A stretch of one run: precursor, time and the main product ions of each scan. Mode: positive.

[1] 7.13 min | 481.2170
strong (>30%): 133.083 177.132 212.179 294.128 307.216 313.058 364.163 423.250 463.275 481.217

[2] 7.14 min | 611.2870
strong (>30%): 138.072 146.065 312.142 335.183 358.230 477.290 482.993 505.334 569.347 584.293

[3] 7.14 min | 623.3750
strong (>30%): 146.060 207.074 246.168 353.173 436.330 481.482 525.307 544.323 573.833 605.314

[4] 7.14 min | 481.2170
strong (>30%): 120.071 133.086 198.157 199.022 233.136 267.122 300.168 372.167 375.306 400.248

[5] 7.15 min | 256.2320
strong (>30%): 88.076 185.120 199.131 199.143
medium (5-30%): 57.073 70.064 184.116 186.129 198.132 240.174

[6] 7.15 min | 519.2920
strong (>30%): 121.066 197.040 265.100 315.168 379.132 403.120 489.314
medium (5-30%): 177.115 405.324 415.181

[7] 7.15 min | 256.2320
strong (>30%): 88.075 185.121 199.134
medium (5-30%): 70.071 102.101 170.100 181.100 198.125 238.166 241.088

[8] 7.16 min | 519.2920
strong (>30%): 384.218 389.137 519.288
medium (5-30%): 97.099 267.091 287.060 306.985 323.150 377.225 461.152

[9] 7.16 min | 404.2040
strong (>30%): 129.104 146.056 146.063 290.145 290.158
medium (5-30%): 84.081 118.065 136.076 147.067 264.139

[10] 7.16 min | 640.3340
strong (>30%): 289.141 326.172 398.165 409.206 552.870 557.976 559.115 593.551 599.268 623.369

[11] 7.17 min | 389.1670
strong (>30%): 95.090 138.131 149.028 234.119 281.155 289.226 289.238 306.891 307.147 349.167

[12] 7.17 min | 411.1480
strong (>30%): 133.094 173.105 279.117 308.263 309.204 333.290 351.148 371.194 393.218 394.208

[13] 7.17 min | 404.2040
strong (>30%): 72.079 118.067 129.100 146.060 290.157
medium (5-30%): 72.085 84.080 136.079 155.083 290.144

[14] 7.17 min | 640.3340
strong (>30%): 140.077 201.133 248.240 297.239 423.175 518.321 520.284 597.295 599.236 631.854

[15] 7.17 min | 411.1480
strong (>30%): 111.051 114.092 129.105 143.087 202.134 220.136 248.137 264.154 394.194 394.276

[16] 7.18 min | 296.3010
strong (>30%): 72.081

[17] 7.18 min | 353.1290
strong (>30%): 149.096 165.090 177.106 209.149 230.175 253.151 258.091 265.178 267.121 279.161

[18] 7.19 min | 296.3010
strong (>30%): 72.080

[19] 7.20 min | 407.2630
strong (>30%): 346.275 347.262 364.285
medium (5-30%): 182.157 347.286 365.286 371.272 372.254 389.280 390.269

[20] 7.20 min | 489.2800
strong (>30%): 369.240 386.267 429.273 446.300
medium (5-30%): 349.112 370.242 387.277 393.084 430.279 447.303

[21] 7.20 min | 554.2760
strong (>30%): 99.039 99.049 133.092 134.062 135.082 297.168 299.126 299.141 300.129 503.254

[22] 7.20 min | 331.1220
strong (>30%): 107.086 109.031 131.093 196.173 206.090 225.098 243.113 251.152 257.208 273.168

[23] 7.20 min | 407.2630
strong (>30%): 346.276 347.263 364.287 371.269
medium (5-30%): 182.154 263.211 329.245 372.257 389.277 390.265

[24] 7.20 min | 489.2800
strong (>30%): 349.118 369.242 386.268 429.275 446.298
medium (5-30%): 149.024 387.262 430.273 446.324 447.309

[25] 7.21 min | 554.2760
strong (>30%): 99.053 133.093 214.266 240.206 299.136 363.207 398.291 438.151 494.264 507.271

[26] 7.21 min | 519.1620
strong (>30%): 140.077 149.036 295.116 323.151 325.235 329.150 330.189 437.241 447.282 447.304

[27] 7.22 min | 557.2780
strong (>30%): 182.157 185.116 217.132 316.753 356.250 367.197 385.091 395.273 497.230 528.773

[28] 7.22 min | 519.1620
strong (>30%): 249.121 305.109 323.153 337.035 391.225 403.291 426.203 447.296 448.300 501.279

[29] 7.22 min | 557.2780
strong (>30%): 89.065 136.084 207.066 384.310 385.093 409.295 471.263 483.299 491.229 511.256

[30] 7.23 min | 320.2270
strong (>30%): 222.186 222.196
medium (5-30%): 81.070 91.060 99.082 109.103 134.113 142.077 145.100 206.153

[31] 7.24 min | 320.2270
strong (>30%): 222.186
medium (5-30%): 67.062 99.079 105.074 119.088 121.100 135.117 145.101 206.148 223.189

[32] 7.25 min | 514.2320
strong (>30%): 195.003 342.242
medium (5-30%): 343.243
weak (<5%): 172.108 196.008 360.256

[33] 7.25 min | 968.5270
strong (>30%): 968.517
medium (5-30%): 967.519
weak (<5%): 968.591

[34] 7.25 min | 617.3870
strong (>30%): 203.184 217.196 405.353 423.362 424.367 599.399
medium (5-30%): 107.087 189.170 221.194 257.227

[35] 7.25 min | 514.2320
strong (>30%): 195.002 342.241
medium (5-30%): 187.122 195.010 259.118 320.260 342.257 343.232 343.249 360.255

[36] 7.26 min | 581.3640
strong (>30%): 95.086 109.100 189.162 191.180 201.165 203.181 204.194 229.194 241.210 405.364

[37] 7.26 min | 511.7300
strong (>30%): 481.088 491.242
medium (5-30%): 244.040 261.029 271.048 271.058 335.030 407.085 482.092 491.745

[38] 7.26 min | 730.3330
strong (>30%): 730.341
weak (<5%): 436.214 483.245 543.213 585.265 590.981 633.290 686.525 689.338 712.692

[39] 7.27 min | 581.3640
strong (>30%): 133.100 175.151 191.179 203.176 205.198 219.125 299.123 405.353 444.256 494.403

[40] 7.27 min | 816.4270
strong (>30%): 816.427
medium (5-30%): 156.077 420.189 565.250
weak (<5%): 110.075 133.090 157.092 565.234 565.284 566.259

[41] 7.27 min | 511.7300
strong (>30%): 271.058 481.087 491.240 491.742
medium (5-30%): 261.029 261.038 335.035 407.080 482.101 492.243

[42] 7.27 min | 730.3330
strong (>30%): 248.218 413.246 448.279 622.360 689.285 689.334 689.358 694.382 699.872 713.320

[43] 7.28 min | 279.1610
strong (>30%): 201.047
medium (5-30%): 202.053
weak (<5%): 173.052 265.184

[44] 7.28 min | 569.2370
strong (>30%): 207.064 223.140 306.162 363.138 409.196 446.945 464.231 478.177 497.246 529.160

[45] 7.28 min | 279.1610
strong (>30%): 201.047
medium (5-30%): 202.051
weak (<5%): 173.051 237.149

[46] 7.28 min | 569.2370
strong (>30%): 91.063 149.023 149.124 207.068 260.026 269.191 339.179 412.826 429.198 505.057

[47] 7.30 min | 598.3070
strong (>30%): 89.063 176.106 203.188 396.197 405.350 502.183 512.954 539.265 560.797 590.327

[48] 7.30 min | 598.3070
strong (>30%): 151.157 235.133 311.159 361.181 379.180 455.862 512.252 514.244 570.290 581.327

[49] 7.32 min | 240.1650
strong (>30%): 111.045 130.159
medium (5-30%): 81.074 131.167 135.119 153.076 159.021 168.080 197.085 198.129

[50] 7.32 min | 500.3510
strong (>30%): 117.090 117.097 138.092 163.115 175.132 175.141 262.186 337.075 368.266 444.254

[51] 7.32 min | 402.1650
strong (>30%): 121.029 259.097
medium (5-30%): 121.064 123.046 213.091 241.087
weak (<5%): 260.101

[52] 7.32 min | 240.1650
strong (>30%): 111.044 130.160
medium (5-30%): 74.101 84.958 107.088 130.168 182.101 195.085 196.120 198.071

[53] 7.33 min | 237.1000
strong (>30%): 148.036 149.042 150.050 157.101 163.058 171.120 175.059
medium (5-30%): 134.022 177.074 186.143

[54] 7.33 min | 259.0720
strong (>30%): 121.029
medium (5-30%): 91.054 93.032 93.040 122.036 136.936 144.083 152.059 198.067 213.093

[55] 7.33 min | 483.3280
strong (>30%): 117.093 146.032 149.027 175.107 175.132 193.081 249.132 381.243 437.225 483.323

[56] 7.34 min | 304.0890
strong (>30%): 222.041
medium (5-30%): 83.088 153.019 163.129 179.114 219.050
weak (<5%): 107.083 150.090 164.119 263.167

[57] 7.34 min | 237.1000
strong (>30%): 148.035 149.042 150.049 157.102 163.058 171.118 175.058 186.144
medium (5-30%): 143.085 190.082

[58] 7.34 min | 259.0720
strong (>30%): 121.029
medium (5-30%): 93.034 115.058 122.039 123.120 184.132 185.097 186.069 198.069 198.134

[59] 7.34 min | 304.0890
strong (>30%): 145.102 222.037
medium (5-30%): 149.099 153.023 196.176 204.989 207.072 222.059 253.211 275.059

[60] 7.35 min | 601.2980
strong (>30%): 601.292
medium (5-30%): 133.084 163.111 267.227 277.126 302.694 321.216 415.234 556.186 592.321

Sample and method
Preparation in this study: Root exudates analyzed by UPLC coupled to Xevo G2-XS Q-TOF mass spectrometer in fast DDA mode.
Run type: pooled QC
Dataset: CoverCrop RootExudates LCMS/MS DDA
Keywords: cover crops
